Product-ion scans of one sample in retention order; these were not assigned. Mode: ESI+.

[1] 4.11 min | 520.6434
(95.0166, 517) / (102.0720, 500) / (113.0575, 368) / (121.0684, 359) / (133.0837, 999) / (144.0777, 762) / (163.0954, 500) / (177.1074, 675) / (188.0984, 333) / (195.0653, 473) / (221.1366, 333) / (227.9251, 324) / (271.9374, 315) / (277.9504, 412) / (293.9357, 315) / (300.9932, 368) / (303.1414, 438) / (320.1208, 359) / (321.9217, 350) / (352.1282, 359) / (371.9747, 377) / (383.2057, 456) / (388.9231, 342) / (395.4820, 447) / (406.0486, 324) / (434.1189, 386) / (453.9343, 438) / (498.5870, 359) / (498.9381, 368)

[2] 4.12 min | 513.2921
(102.0704, 944) / (103.0385, 424) / (124.0794, 657) / (133.0860, 999) / (144.0769, 698) / (162.9378, 643) / (166.0854, 630) / (183.1497, 534) / (185.0806, 602) / (187.0653, 452) / (199.0944, 561) / (201.0087, 410) / (206.0801, 561) / (233.0741, 657) / (250.9303, 616) / (259.0761, 465) / (259.1626, 561) / (272.9525, 671) / (331.2191, 493) / (344.2880, 410) / (346.3962, 588) / (393.2252, 520) / (394.3587, 561) / (399.7723, 424) / (417.2422, 506) / (426.2795, 588) / (426.6947, 821) / (439.2221, 534) / (445.0393, 424) / (471.3012, 438) / (483.1535, 410) / (511.5990, 479) / (513.2975, 753)

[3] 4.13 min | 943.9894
(105.1157, 472) / (164.1035, 318) / (207.0871, 571) / (267.9968, 362) / (269.1189, 351) / (351.9303, 417) / (410.1901, 285) / (455.5260, 549) / (461.2061, 285) / (467.2871, 296) / (473.1438, 395) / (482.1833, 604) / (483.1833, 999) / (484.1954, 593) / (516.7847, 209) / (523.1204, 680) / (532.8064, 384) / (582.6800, 417) / (594.7820, 362) / (621.7440, 340) / (630.8541, 406) / (644.9392, 351) / (693.6362, 307) / (698.9880, 351) / (711.0477, 241) / (751.7967, 285) / (777.0096, 209) / (785.5491, 340) / (786.1964, 252) / (825.0259, 406) / (845.7638, 351) / (872.0055, 450) / (891.8117, 362) / (901.9147, 351) / (902.9910, 274) / (943.9979, 648)

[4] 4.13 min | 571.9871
(102.0670, 862) / (122.0701, 381) / (124.0839, 262) / (133.0875, 693) / (144.0781, 618) / (146.0979, 406) / (159.0638, 349) / (177.1087, 599) / (188.1012, 281) / (213.0497, 312) / (221.1306, 275) / (247.9159, 300) / (305.1547, 281) / (344.2474, 262) / (347.1644, 300) / (393.2213, 262) / (400.9352, 331) / (481.2699, 275) / (487.5472, 262) / (569.6426, 275) / (569.9789, 568) / (570.3220, 306) / (571.9830, 999)

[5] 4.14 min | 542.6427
(95.0088, 614) / (102.0690, 791) / (133.0819, 562) / (144.0781, 999) / (166.0906, 479) / (170.9740, 427) / (177.1155, 645) / (229.1468, 541) / (233.0651, 479) / (237.9675, 448) / (247.9378, 458) / (258.9640, 489) / (302.1512, 458) / (321.9286, 541) / (321.9681, 635) / (323.9533, 437) / (324.9500, 541) / (339.9771, 458) / (387.1354, 562) / (395.4694, 531) / (399.0763, 479) / (406.8472, 437) / (432.4576, 552) / (433.9404, 468) / (451.4782, 427) / (460.2577, 489) / (463.8643, 500) / (525.9420, 458) / (539.8726, 437) / (540.6082, 468)

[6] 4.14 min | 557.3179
(124.0795, 692) / (125.9533, 538) / (133.0846, 999) / (135.0929, 768) / (144.0732, 630) / (163.0293, 676) / (165.0892, 630) / (177.1117, 707) / (180.1106, 861) / (207.0613, 815) / (210.1141, 661) / (228.9480, 676) / (303.1345, 815) / (317.1649, 538) / (319.0107, 538) / (376.9161, 522) / (406.9029, 584) / (497.0594, 599) / (499.2584, 661) / (507.5151, 768) / (512.9280, 768) / (555.6167, 922)

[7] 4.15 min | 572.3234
(124.0839, 637) / (133.0819, 790) / (135.0883, 494) / (144.0841, 560) / (146.0955, 483) / (152.9486, 461) / (155.0728, 571) / (166.0906, 999) / (177.1099, 428) / (197.0412, 461) / (218.1111, 681) / (221.1434, 615) / (271.0815, 395) / (273.0611, 516) / (287.1607, 516) / (330.9621, 384) / (355.1975, 494) / (363.0237, 505) / (375.1947, 395) / (380.3125, 450) / (391.1953, 472) / (393.8846, 395) / (461.1164, 384) / (501.0567, 395) / (507.1161, 593) / (511.0365, 384) / (513.2075, 648) / (525.0934, 439) / (569.3180, 604) / (570.3055, 691) / (570.6564, 494)

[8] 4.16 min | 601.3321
(102.0673, 286) / (124.0817, 342) / (146.0909, 264) / (155.1001, 230) / (158.9910, 264) / (177.1112, 258) / (190.9371, 258) / (200.8902, 303) / (267.9903, 252) / (287.1472, 202) / (338.9760, 208) / (362.2770, 292) / (417.0675, 219) / (435.2352, 196) / (437.3222, 213) / (442.4944, 393) / (460.9113, 191) / (507.1206, 247) / (513.2706, 241) / (542.6509, 252) / (550.9258, 191) / (559.3057, 264) / (573.3157, 208) / (584.9740, 230) / (599.3146, 303) / (599.3487, 252) / (599.6533, 264) / (601.3353, 999)

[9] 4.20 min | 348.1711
(98.0614, 380) / (108.0024, 327) / (115.0535, 318) / (132.0681, 389) / (142.0606, 283) / (156.0758, 318) / (156.1082, 433) / (162.0879, 354) / (167.0682, 398) / (173.0779, 504) / (177.0591, 442) / (195.0745, 327) / (196.0730, 327) / (197.0720, 469) / (202.0175, 292) / (203.0138, 345) / (205.0786, 477) / (216.0766, 300) / (217.1012, 371) / (219.1884, 380) / (223.1280, 424) / (225.0438, 362) / (228.8427, 310) / (234.0866, 813) / (242.0748, 707) / (252.1205, 362) / (261.0976, 354) / (263.0640, 345) / (271.1177, 424) / (274.8930, 327) / (295.1279, 345) / (308.1383, 310) / (317.1438, 345) / (321.1581, 318) / (334.0653, 513) / (348.1745, 999)

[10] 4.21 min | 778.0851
(135.0074, 379) / (161.0203, 337) / (185.0456, 473) / (227.9974, 368) / (228.9119, 389) / (237.1056, 284) / (238.9603, 463) / (268.9068, 579) / (293.8675, 347) / (297.9418, 358) / (307.1573, 410) / (318.9292, 442) / (348.2846, 263) / (358.0995, 305) / (388.9823, 326) / (405.6599, 368) / (429.9409, 410) / (449.9531, 315) / (449.9826, 305) / (453.5234, 263) / (459.8396, 431) / (467.9631, 389) / (475.8407, 337) / (479.1853, 442) / (481.3138, 294) / (504.8555, 389) / (544.1405, 337) / (561.9497, 263) / (582.0319, 337) / (595.9236, 358) / (604.7992, 305) / (678.1141, 337) / (693.9834, 999) / (694.9995, 431) / (737.8428, 421) / (775.3577, 358)

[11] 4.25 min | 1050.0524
(129.0526, 999) / (235.0717, 41) / (259.0569, 287) / (377.7705, 197) / (438.0299, 254) / (442.1343, 385) / (489.3506, 410) / (493.9403, 205) / (537.3597, 164) / (569.1343, 270) / (583.1941, 344) / (616.8701, 156) / (663.1152, 221) / (668.8267, 213) / (670.7068, 295) / (677.1707, 188) / (677.9166, 311) / (682.8226, 254) / (688.9996, 213) / (739.0593, 303) / (755.8842, 287) / (808.8416, 221) / (829.5941, 221) / (869.7382, 319) / (871.7292, 328) / (923.0411, 180) / (940.5260, 360) / (941.7899, 254) / (941.9854, 262) / (943.9656, 295) / (1005.9455, 156) / (1006.0432, 180) / (1007.9569, 262) / (1042.5927, 180) / (1046.1946, 410)

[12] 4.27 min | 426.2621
(105.0703, 508) / (112.0743, 549) / (127.0008, 165) / (139.0261, 182) / (145.0940, 182) / (154.0879, 151) / (157.0595, 185) / (170.0565, 151) / (175.0711, 168) / (182.1356, 216) / (183.0475, 233) / (183.0660, 264) / (198.0934, 175) / (208.1798, 168) / (209.1113, 158) / (213.0951, 206) / (218.0993, 203) / (219.0688, 158) / (224.1011, 168) / (226.0659, 158) / (241.0884, 999) / (242.0833, 336) / (243.9953, 168) / (247.9127, 161) / (255.0990, 261) / (259.8456, 175) / (279.1532, 450) / (283.1009, 172) / (288.2274, 172) / (296.1885, 182) / (297.1828, 175) / (307.1571, 288) / (316.8672, 189) / (340.1552, 258) / (395.2393, 213) / (397.2374, 158)

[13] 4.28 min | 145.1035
(103.9558, 239) / (121.9602, 115) / (131.9628, 999)

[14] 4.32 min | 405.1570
(121.0652, 999) / (122.0702, 143) / (123.0639, 131) / (134.0701, 37) / (149.0380, 143) / (176.9777, 160) / (179.0597, 156) / (207.8239, 209) / (241.0755, 151) / (246.8828, 33) / (250.8610, 115) / (254.0551, 156) / (259.0954, 115) / (269.0551, 151) / (271.1143, 156) / (273.0085, 201) / (287.0629, 188) / (310.9185, 262) / (321.9396, 135) / (324.9981, 102) / (336.1310, 86) / (344.0001, 164) / (347.2044, 102) / (349.1689, 98) / (360.2041, 70) / (361.0146, 205) / (361.0469, 147) / (361.0772, 102) / (368.0697, 147) / (379.0289, 135) / (403.1662, 90) / (403.1982, 143)

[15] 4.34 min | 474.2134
(120.0555, 104) / (122.9139, 116) / (127.1063, 116) / (131.0795, 81) / (135.0809, 999) / (135.1083, 149) / (136.0825, 262) / (175.0265, 69) / (192.9806, 110) / (216.0995, 152) / (225.0856, 119) / (239.0496, 110) / (240.9706, 107) / (243.0761, 110) / (263.9428, 122) / (269.0309, 92) / (282.1775, 143) / (287.1305, 69) / (290.1468, 113) / (325.0255, 66) / (329.9420, 119) / (333.0112, 104) / (343.0043, 92) / (346.9969, 66) / (358.9852, 101) / (361.0206, 146) / (367.8789, 78) / (374.2356, 128) / (391.2034, 104) / (402.8188, 81) / (463.2690, 57) / (471.2973, 101)

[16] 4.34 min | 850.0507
(133.9895, 251) / (155.9814, 155) / (173.9958, 182) / (175.9889, 205) / (177.9775, 196) / (178.0014, 233) / (227.8442, 150) / (248.9105, 210) / (249.8974, 201) / (267.9416, 146) / (305.1027, 210) / (319.9181, 210) / (329.9818, 160) / (340.9431, 210) / (394.8572, 210) / (441.7748, 178) / (441.9924, 182) / (449.2568, 173) / (451.9438, 338) / (471.9629, 164) / (485.3132, 210) / (523.9695, 192) / (567.4219, 214) / (608.8884, 169) / (648.3458, 205) / (656.9797, 160) / (665.7681, 246) / (675.9693, 292) / (678.9333, 173) / (693.9901, 205) / (695.0056, 214) / (703.1675, 178) / (807.7841, 178) / (807.9995, 999) / (809.0156, 397) / (847.9538, 155)

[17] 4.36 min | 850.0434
(127.0974, 237) / (141.0849, 166) / (176.9990, 188) / (231.1216, 158) / (309.0368, 394) / (309.9753, 158) / (318.9363, 223) / (326.2934, 210) / (353.0366, 254) / (370.1040, 223) / (377.7746, 180) / (398.9572, 206) / (411.9579, 166) / (451.9560, 180) / (487.0027, 289) / (487.7760, 197) / (489.4126, 197) / (500.9633, 175) / (533.5374, 298) / (537.1063, 188) / (543.9547, 228) / (544.9765, 180) / (551.9871, 171) / (583.9562, 162) / (605.8177, 162) / (608.0684, 210) / (622.5684, 171) / (631.0094, 166) / (635.9637, 202) / (654.9813, 171) / (655.9966, 289) / (744.9204, 175) / (786.6265, 193) / (808.0003, 999) / (809.0010, 355) / (809.9831, 228)

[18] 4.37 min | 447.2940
(119.0804, 91) / (137.0898, 81) / (163.0243, 101) / (170.9610, 119) / (190.0581, 124) / (223.0656, 119) / (242.0562, 129) / (245.1004, 96) / (246.9924, 96) / (251.0875, 111) / (257.1130, 109) / (269.0451, 177) / (270.0536, 119) / (287.0519, 205) / (297.0046, 78) / (303.1520, 116) / (308.9738, 126) / (322.0540, 91) / (324.9968, 83) / (330.0504, 109) / (334.1927, 89) / (343.0163, 114) / (350.4125, 96) / (361.0329, 116) / (376.2712, 86) / (379.0367, 96) / (380.0566, 81) / (386.9750, 81) / (399.1520, 76) / (405.1550, 78) / (408.3502, 94) / (416.1739, 78) / (417.7183, 109) / (418.8418, 94) / (425.4666, 94) / (447.2925, 999)

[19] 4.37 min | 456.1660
(120.9885, 210) / (121.0656, 999) / (122.0636, 170) / (139.1224, 196) / (149.0247, 178) / (153.0225, 192) / (183.1094, 219) / (184.1532, 138) / (200.9524, 201) / (206.0716, 125) / (225.0826, 178) / (225.1065, 214) / (227.0487, 152) / (239.0834, 129) / (244.0950, 107) / (286.0758, 94) / (287.0428, 187) / (288.0519, 174) / (303.1173, 170) / (307.0003, 112) / (309.0543, 156) / (313.0032, 201) / (323.1766, 165) / (324.9968, 334) / (325.0219, 183) / (326.0134, 152) / (328.6633, 138) / (336.1020, 210) / (341.6601, 156) / (343.0080, 170) / (353.7063, 161) / (361.0092, 134) / (361.0486, 201) / (379.0251, 165) / (380.0372, 98) / (419.0658, 129)

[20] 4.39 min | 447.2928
(95.0496, 119) / (133.0832, 205) / (134.9796, 127) / (177.0227, 160) / (177.0651, 61) / (178.9958, 131) / (203.0456, 90) / (207.0355, 123) / (234.9040, 98) / (254.0170, 135) / (278.9967, 151) / (302.6946, 102) / (313.0101, 123) / (325.0071, 127) / (326.0128, 135) / (329.3311, 123) / (331.0091, 192) / (361.0280, 45) / (362.0157, 94) / (371.2458, 209) / (379.0560, 61) / (380.0215, 184) / (383.0188, 135) / (387.1824, 57) / (402.0200, 160) / (406.1008, 188) / (427.2458, 205) / (429.1981, 82) / (438.9803, 188) / (445.2409, 139) / (447.2909, 999)

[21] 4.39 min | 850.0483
(123.9354, 142) / (146.0282, 142) / (173.9983, 185) / (210.9256, 165) / (218.0817, 150) / (235.9484, 153) / (284.0996, 248) / (300.9415, 138) / (302.8296, 173) / (317.0231, 153) / (318.9183, 205) / (319.9503, 142) / (335.8938, 197) / (336.0507, 150) / (359.9510, 185) / (445.8501, 153) / (544.0030, 153) / (563.9809, 153) / (565.1292, 145) / (591.9797, 142) / (597.0413, 181) / (612.0598, 153) / (635.2961, 181) / (655.9848, 173) / (675.9808, 299) / (676.0214, 260) / (695.8291, 150) / (699.8039, 173) / (725.0261, 169) / (807.6195, 169) / (807.8232, 150) / (808.0013, 999) / (808.9993, 157) / (810.0230, 153) / (810.0988, 177) / (844.3694, 150)

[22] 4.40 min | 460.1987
(117.9666, 333) / (121.0646, 999) / (121.1286, 163) / (122.0701, 265) / (123.0463, 190) / (136.9220, 272) / (184.9345, 258) / (192.9749, 299) / (194.0548, 245) / (203.0995, 197) / (209.0508, 272) / (214.0677, 245) / (231.0216, 224) / (231.0549, 265) / (234.1572, 211) / (247.0704, 306) / (247.9127, 313) / (249.0742, 292) / (253.0287, 211) / (269.1221, 380) / (275.0215, 238) / (279.8517, 251) / (290.9065, 299) / (323.1478, 245) / (325.0827, 190) / (331.2119, 238) / (346.0741, 285) / (356.8311, 285) / (361.0204, 231) / (431.0474, 163) / (435.2352, 299) / (452.2652, 217) / (457.3587, 190) / (458.2019, 184)

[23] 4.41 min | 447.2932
(99.0771, 219) / (107.9672, 187) / (136.0872, 208) / (143.0777, 260) / (158.9936, 219) / (160.0746, 182) / (167.9658, 166) / (194.0381, 219) / (233.0664, 177) / (238.9264, 156) / (242.9333, 166) / (248.0663, 109) / (249.9162, 187) / (255.1062, 187) / (262.1253, 281) / (271.1012, 198) / (291.1510, 140) / (325.0074, 187) / (329.0422, 245) / (341.2334, 140) / (346.1815, 234) / (351.1840, 146) / (359.2301, 291) / (361.0108, 57) / (380.0603, 120) / (388.1543, 156) / (390.3887, 99) / (427.2377, 47) / (445.2891, 172) / (447.2987, 999)

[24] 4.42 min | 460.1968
(106.0401, 305) / (116.9657, 313) / (121.0664, 999) / (122.0680, 593) / (158.0438, 305) / (175.8727, 457) / (177.0810, 271) / (184.0235, 229) / (193.0552, 296) / (205.0015, 356) / (215.0619, 339) / (223.0298, 449) / (227.0666, 347) / (227.1296, 339) / (269.9816, 245) / (280.9216, 212) / (287.0663, 372) / (287.0899, 390) / (289.1203, 110) / (291.1951, 110) / (304.1264, 296) / (307.0839, 339) / (310.8448, 279) / (324.8388, 322) / (327.0091, 313) / (337.1024, 288) / (338.8960, 245) / (339.8523, 313) / (359.1320, 229) / (361.9551, 305) / (380.3553, 415) / (393.2253, 347) / (456.9673, 279)

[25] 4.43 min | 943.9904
(107.9631, 188) / (170.0955, 253) / (209.0826, 164) / (221.0753, 197) / (231.0973, 235) / (232.2637, 178) / (235.0902, 145) / (242.7441, 192) / (333.0147, 169) / (351.8670, 178) / (353.1637, 160) / (403.4980, 136) / (425.8936, 183) / (431.9447, 225) / (435.2312, 141) / (457.7463, 169) / (466.9388, 141) / (498.5094, 258) / (498.9873, 160) / (506.9325, 174) / (535.8293, 220) / (537.9645, 253) / (539.1192, 131) / (542.8875, 141) / (576.0928, 122) / (576.9770, 141) / (577.8857, 211) / (587.0700, 220) / (677.9984, 249) / (702.2018, 188) / (722.7772, 249) / (752.8342, 178) / (786.9223, 117) / (787.9890, 145) / (940.4960, 160) / (943.9955, 999)

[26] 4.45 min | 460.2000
(103.0345, 221) / (121.0630, 999) / (122.0680, 519) / (133.0833, 265) / (143.1039, 281) / (160.0343, 210) / (178.0597, 226) / (190.0938, 193) / (203.0938, 204) / (213.0294, 121) / (227.1453, 121) / (239.0680, 199) / (245.1191, 270) / (249.1334, 132) / (263.9977, 88) / (280.8216, 182) / (301.0037, 248) / (385.8521, 287) / (417.1489, 105) / (437.2307, 166) / (445.2747, 221)

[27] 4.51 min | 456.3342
(103.9254, 333) / (110.0452, 577) / (121.0637, 999) / (130.9747, 389) / (132.1001, 344) / (140.1404, 500) / (158.8982, 278) / (174.0981, 522) / (188.8253, 366) / (203.1279, 100) / (203.1818, 444) / (204.9787, 433) / (213.0410, 455) / (217.8717, 55) / (218.0877, 488) / (226.7878, 377) / (227.1176, 266) / (247.8721, 477) / (264.0333, 344) / (265.0433, 400) / (267.0723, 599) / (282.8899, 511) / (318.9184, 455) / (324.9464, 488) / (325.1582, 344) / (326.0165, 355) / (349.8351, 278) / (350.8335, 266) / (351.4153, 233) / (414.8674, 211)

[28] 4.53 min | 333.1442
(100.0721, 288) / (114.0538, 302) / (117.0571, 323) / (122.0574, 316) / (132.0543, 316) / (135.8923, 323) / (138.0353, 309) / (145.0554, 352) / (146.0569, 338) / (147.0690, 712) / (149.0592, 719) / (150.0676, 309) / (151.0592, 288) / (158.0514, 316) / (160.0388, 639) / (161.0487, 316) / (161.0848, 424) / (162.0575, 395) / (163.0548, 288) / (164.0373, 302) / (175.0607, 316) / (177.0413, 381) / (178.0494, 309) / (180.0626, 381) / (184.9346, 381) / (189.0853, 546) / (190.0882, 999) / (194.0834, 589) / (196.9211, 359) / (206.0802, 302) / (218.0807, 884) / (227.8622, 309) / (255.1031, 388) / (269.1353, 302) / (274.9227, 359) / (279.0766, 367)

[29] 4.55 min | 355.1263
(105.0730, 310) / (131.0044, 450) / (138.1219, 350) / (149.0527, 360) / (162.9964, 290) / (171.9358, 360) / (173.1096, 210) / (174.0930, 420) / (188.0331, 390) / (190.0911, 480) / (203.0599, 300) / (207.9675, 589) / (214.0767, 320) / (218.0827, 999) / (235.9731, 559) / (238.7820, 310) / (243.0266, 230) / (263.1965, 310) / (283.8584, 250) / (286.9249, 230) / (289.0218, 290) / (313.0351, 490) / (331.0312, 330) / (355.1240, 300)

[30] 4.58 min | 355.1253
(116.9851, 351) / (123.0794, 446) / (131.0931, 372) / (146.0594, 553) / (149.0598, 542) / (169.0846, 457) / (176.0707, 489) / (185.0319, 308) / (188.0336, 330) / (190.9481, 340) / (191.0774, 500) / (201.0538, 563) / (206.0373, 191) / (209.0768, 542) / (218.0435, 383) / (218.0824, 999) / (220.0821, 351) / (231.0912, 372) / (237.0289, 351) / (241.0662, 53) / (305.1512, 351) / (334.1525, 319) / (340.2010, 361) / (353.2459, 351)

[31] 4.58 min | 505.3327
(117.0927, 140) / (127.0771, 151) / (131.0749, 143) / (149.0598, 106) / (159.0538, 151) / (176.0575, 173) / (177.0810, 185) / (178.1101, 124) / (218.0759, 121) / (233.0651, 177) / (243.9177, 162) / (249.1050, 170) / (249.8658, 151) / (254.0836, 98) / (273.1697, 109) / (274.0487, 166) / (278.9568, 170) / (296.3702, 207) / (332.8803, 124) / (339.1665, 124) / (341.9138, 109) / (345.1787, 117) / (350.8670, 121) / (372.9889, 170) / (377.8982, 128) / (379.1567, 124) / (389.2530, 147) / (414.2352, 162) / (422.0943, 151) / (427.9950, 140) / (438.0509, 238) / (448.3085, 98) / (456.4611, 140) / (471.9540, 147) / (501.2661, 98) / (505.3390, 999)

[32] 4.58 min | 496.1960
(108.8479, 83) / (109.0204, 120) / (115.0257, 101) / (119.0500, 83) / (121.0642, 999) / (122.0671, 180) / (133.0855, 92) / (138.0352, 87) / (145.1060, 92) / (146.0931, 99) / (158.0889, 78) / (178.0783, 83) / (203.0598, 83) / (203.8149, 115) / (216.0233, 97) / (220.0437, 71) / (258.9769, 76) / (259.1691, 51) / (268.8741, 76) / (278.8870, 69) / (288.9680, 83) / (332.8875, 76) / (363.2058, 81) / (364.1851, 78) / (383.9582, 99) / (423.0394, 81) / (481.4228, 110) / (494.2873, 108)

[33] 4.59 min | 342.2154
(106.9747, 296) / (145.0965, 86) / (151.0322, 290) / (153.0865, 284) / (183.0204, 259) / (184.0802, 259) / (192.1353, 197) / (201.0736, 351) / (201.1244, 55) / (218.0817, 222) / (219.0410, 105) / (230.1180, 105) / (240.1555, 253) / (257.1033, 271) / (270.1091, 173) / (273.1565, 253) / (279.1164, 197) / (283.1109, 179) / (284.1735, 179) / (298.1444, 173) / (298.1925, 253) / (311.7437, 197) / (312.1724, 999) / (313.1818, 259) / (327.1963, 302) / (340.0615, 240) / (342.2193, 179)

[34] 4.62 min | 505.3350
(97.1039, 40) / (101.8701, 31) / (116.0741, 38) / (122.0680, 35) / (141.1061, 31) / (164.0729, 33) / (181.0842, 39) / (189.0387, 34) / (192.0995, 31) / (197.0859, 32) / (204.1134, 34) / (218.0783, 36) / (219.0852, 72) / (224.1876, 35) / (228.1777, 29) / (244.9103, 34) / (273.1895, 28) / (282.8430, 27) / (289.1237, 33) / (324.9644, 27) / (331.1685, 42) / (348.8976, 29) / (364.0674, 30) / (366.1248, 26) / (373.2234, 28) / (375.1446, 27) / (391.1757, 35) / (391.9160, 45) / (422.4461, 49) / (436.3488, 36) / (455.0165, 33) / (459.0331, 31) / (499.2896, 26) / (500.4421, 28) / (503.3225, 29) / (505.3340, 999)

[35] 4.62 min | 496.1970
(102.0670, 301) / (121.0654, 999) / (126.1611, 258) / (145.1037, 134) / (184.0343, 290) / (185.9645, 258) / (188.1231, 306) / (191.0993, 247) / (197.0747, 220) / (235.0535, 145) / (236.0860, 134) / (239.0618, 338) / (241.9199, 199) / (257.1416, 226) / (261.1081, 177) / (261.7646, 75) / (264.8262, 322) / (264.9882, 183) / (320.8478, 183) / (334.8878, 183) / (355.9782, 263) / (388.4524, 124) / (389.1353, 188) / (390.3809, 97) / (395.1616, 156) / (411.1744, 188) / (420.9992, 75) / (455.2543, 290) / (480.2532, 140)

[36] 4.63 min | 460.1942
(121.0656, 999) / (134.1024, 514) / (142.0510, 317) / (154.8028, 307) / (183.0043, 129) / (199.9998, 445) / (203.0257, 425) / (228.0634, 218) / (234.9833, 415) / (235.1420, 435) / (236.0432, 435) / (247.9911, 534) / (250.1617, 346) / (250.9052, 455) / (258.9032, 356) / (275.7780, 465) / (285.0835, 99) / (289.0898, 415) / (302.9786, 356) / (309.1942, 218) / (331.2337, 376) / (331.8426, 228) / (342.8714, 168) / (344.9273, 168) / (360.0945, 336) / (377.0669, 99) / (378.9901, 297) / (458.2829, 158)

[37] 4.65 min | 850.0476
(161.0455, 137) / (173.9957, 101) / (236.9584, 101) / (308.9283, 101) / (319.9301, 153) / (320.3809, 104) / (320.9084, 133) / (328.9628, 107) / (377.9253, 117) / (379.1296, 127) / (379.9827, 104) / (399.0366, 124) / (411.9375, 120) / (452.9681, 101) / (461.9930, 104) / (469.2856, 156) / (471.9583, 156) / (492.0005, 107) / (511.3651, 166) / (563.9585, 185) / (571.0401, 140) / (594.8986, 127) / (605.2542, 104) / (617.5625, 107) / (625.6758, 111) / (648.9437, 137) / (650.1661, 117) / (655.9757, 150) / (676.0164, 114) / (676.0629, 104) / (677.0362, 127) / (677.9843, 130) / (808.0002, 999) / (808.1967, 160) / (809.0104, 277) / (810.0260, 104)

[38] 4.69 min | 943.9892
(183.1497, 351) / (215.1086, 574) / (299.1762, 462) / (355.9706, 259) / (373.1426, 462) / (407.9318, 250) / (443.0848, 416) / (459.0714, 416) / (459.5576, 416) / (472.4037, 333) / (477.0699, 314) / (478.0616, 287) / (526.2386, 324) / (550.0291, 490) / (621.0046, 278) / (629.0514, 314) / (636.1039, 287) / (655.1346, 333) / (659.0213, 231) / (670.3976, 407) / (702.2964, 278) / (702.3597, 278) / (705.1264, 231) / (711.9979, 231) / (735.7731, 305) / (737.1505, 305) / (753.8390, 453) / (778.9323, 268) / (795.5268, 472) / (812.0259, 324) / (823.7000, 268) / (880.3004, 453) / (903.0387, 231) / (912.9103, 231) / (921.9902, 287) / (943.9979, 999)

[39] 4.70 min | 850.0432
(133.9779, 146) / (148.0942, 163) / (186.1327, 226) / (213.9658, 155) / (249.1050, 146) / (299.9341, 142) / (311.2273, 167) / (318.9112, 167) / (320.1208, 180) / (339.0235, 184) / (342.0831, 159) / (348.7488, 155) / (349.1950, 155) / (359.9434, 167) / (363.9647, 142) / (384.2038, 184) / (403.9417, 159) / (408.8529, 196) / (426.1316, 155) / (431.9486, 196) / (533.6796, 180) / (544.1262, 171) / (576.9337, 176) / (588.0153, 167) / (627.9230, 150) / (631.6791, 242) / (635.9483, 167) / (646.9524, 142) / (655.9812, 176) / (675.9821, 167) / (694.0154, 167) / (759.0339, 167) / (783.2023, 196) / (802.2944, 209) / (808.0037, 999) / (813.2571, 150)

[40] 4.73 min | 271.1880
(106.0649, 333) / (107.0467, 348) / (128.0617, 545) / (132.0268, 409) / (133.0235, 348) / (133.0579, 379) / (134.9752, 340) / (142.0273, 394) / (153.0258, 598) / (156.0139, 340) / (158.0588, 356) / (160.8813, 348) / (161.0344, 379) / (163.0216, 371) / (170.0461, 462) / (175.0316, 363) / (175.0527, 371) / (176.0416, 371) / (184.0265, 409) / (184.9886, 379) / (185.0342, 340) / (186.0133, 386) / (187.0417, 363) / (195.9917, 409) / (196.0366, 379) / (197.0076, 394) / (201.0269, 734) / (201.9975, 431) / (205.0429, 507) / (210.0419, 379) / (219.0321, 333) / (220.0096, 598) / (246.0203, 356) / (247.0282, 636) / (265.0399, 999) / (265.0626, 447)

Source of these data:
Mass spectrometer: maXis
Material: natural product library compound MLS001162662
Method: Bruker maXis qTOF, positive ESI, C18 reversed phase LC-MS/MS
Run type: standard
Title: NIH Natural Products Library
